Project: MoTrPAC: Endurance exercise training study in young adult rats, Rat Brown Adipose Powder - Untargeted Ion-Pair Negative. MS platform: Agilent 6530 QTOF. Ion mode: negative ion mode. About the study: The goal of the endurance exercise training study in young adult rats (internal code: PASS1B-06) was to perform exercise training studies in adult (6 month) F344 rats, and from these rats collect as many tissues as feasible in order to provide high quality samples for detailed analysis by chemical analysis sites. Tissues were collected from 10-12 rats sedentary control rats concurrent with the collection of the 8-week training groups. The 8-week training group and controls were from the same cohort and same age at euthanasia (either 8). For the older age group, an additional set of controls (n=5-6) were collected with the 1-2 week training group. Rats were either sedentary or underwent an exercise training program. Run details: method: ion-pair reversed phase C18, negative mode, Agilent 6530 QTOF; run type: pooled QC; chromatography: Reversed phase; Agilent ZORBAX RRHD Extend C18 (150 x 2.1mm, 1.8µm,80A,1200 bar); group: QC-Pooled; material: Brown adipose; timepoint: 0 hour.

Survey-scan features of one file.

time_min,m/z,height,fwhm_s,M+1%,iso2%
13.53,620.037,2.1e3,15,-,-
13.53,897.037,1.9e3,8,-,-
13.53,592.029,1.9e3,34,-,-
13.53,594.026,1.9e3,19,-,-
13.53,818.055,1.9e3,24,-,-
13.53,473.007,1.8e3,7,-,-
13.55,464.301,6.7e3,6,32,-
13.55,527.297,5.7e3,6,35,-
13.55,687.025,4.4e3,26,-,-
13.55,769.045,3.9e3,47,-,-
13.55,623.032,3.9e3,51,-,-
13.55,679.035,3.8e3,46,-,-
13.55,681.030,3.8e3,54,-,-
13.55,777.039,3.7e3,53,58,-
13.55,646.032,2.5e3,41,-,-
13.55,750.051,2.3e3,36,-,-
13.55,858.072,1.8e3,12,-,-
13.57,197.154,6.1e3,7,-,-
13.57,711.035,4.4e3,45,56,-
13.57,783.049,4.2e3,31,-,-
13.57,326.122,4.1e3,7,-,-
13.57,671.031,4.0e3,33,-,-
13.57,821.048,3.4e3,43,-,-
13.57,708.040,3.1e3,34,-,-
13.57,853.059,2.7e3,13,-,-
13.57,612.029,2.1e3,44,-,-
13.57,507.005,1.9e3,27,-,-
13.57,640.045,1.8e3,5,-,-
13.57,911.051,1.7e3,22,-,-
13.57,469.001,1.7e3,10,-,-
13.58,787.046,4.4e3,41,-,-
13.58,779.047,4.3e3,24,-,-
13.58,583.016,3.3e3,15,-,-
13.58,706.041,2.5e3,29,-,-
13.58,416.276,2.2e3,8,-,-
13.58,598.026,1.9e3,21,-,-
13.58,485.005,1.8e3,12,-,-
13.58,784.039,1.8e3,6,-,-
13.60,447.134,7.7e3,5,37,-
13.60,701.037,4.7e3,39,-,-
13.60,727.035,4.6e3,42,-,-
13.60,789.046,4.1e3,40,-,-
13.60,803.047,3.8e3,44,-,-
13.60,510.129,3.5e3,6,-,-
13.60,639.029,3.1e3,10,-,-
13.60,702.050,3.1e3,15,-,-
13.60,577.017,2.9e3,17,-,-
13.60,617.086,2.6e3,6,-,-
13.60,758.051,2.5e3,28,-,-
13.60,714.033,2.5e3,19,-,-
13.60,740.040,2.4e3,35,-,-
13.60,698.039,2.4e3,34,-,-
13.60,716.042,2.3e3,26,-,-
13.60,847.066,2.2e3,14,81,106
13.60,650.021,2.0e3,18,-,-
13.60,782.055,2.0e3,42,-,-
13.60,860.062,1.8e3,29,-,-
13.62,695.032,5.1e3,46,-,-
13.62,747.040,4.3e3,49,-,-
13.62,635.021,3.8e3,12,-,-
13.62,717.041,3.7e3,8,68,-
13.62,791.051,3.5e3,9,-,-
13.62,688.040,2.8e3,38,-,-
13.62,642.040,2.6e3,43,-,-
13.62,532.112,2.6e3,5,-,-
13.62,684.039,2.5e3,28,-,-
13.62,760.046,2.4e3,34,-,-
13.62,851.065,2.3e3,15,80,-
13.62,664.354,2.3e3,9,-,-
13.62,678.041,2.1e3,17,-,-
13.63,773.044,4.2e3,46,63,-
13.63,655.033,4.2e3,41,-,-
13.63,791.043,4.1e3,46,-,-
13.63,783.057,3.4e3,19,-,-
13.63,710.045,2.8e3,20,-,-
13.63,734.051,2.4e3,20,-,-
13.65,745.033,4.1e3,52,-,-
13.65,673.030,3.8e3,19,-,-
13.65,473.267,3.2e3,6,-,-
13.65,445.199,3.1e3,6,-,-
13.65,611.018,3.0e3,13,-,-
13.65,730.048,2.6e3,37,-,-
13.65,513.004,2.5e3,11,-,-
13.65,666.039,2.4e3,37,-,-
13.65,676.040,2.2e3,25,-,-
13.65,521.006,2.2e3,17,-,-
13.65,768.053,2.1e3,51,-,-
13.65,545.005,2.1e3,7,-,-
13.65,814.062,2.0e3,13,-,-
13.65,501.007,2.0e3,17,-,-
13.67,731.034,4.3e3,53,-,-
13.67,761.049,4.3e3,16,54,-
13.67,765.042,4.0e3,51,-,-
13.67,725.032,3.7e3,20,-,-
13.67,807.045,3.4e3,37,61,-
13.67,799.049,3.3e3,24,-,-
13.67,573.005,3.1e3,15,-,-
13.67,591.021,3.1e3,12,-,-
13.67,703.029,3.0e3,9,-,-
13.67,581.013,2.9e3,19,-,-
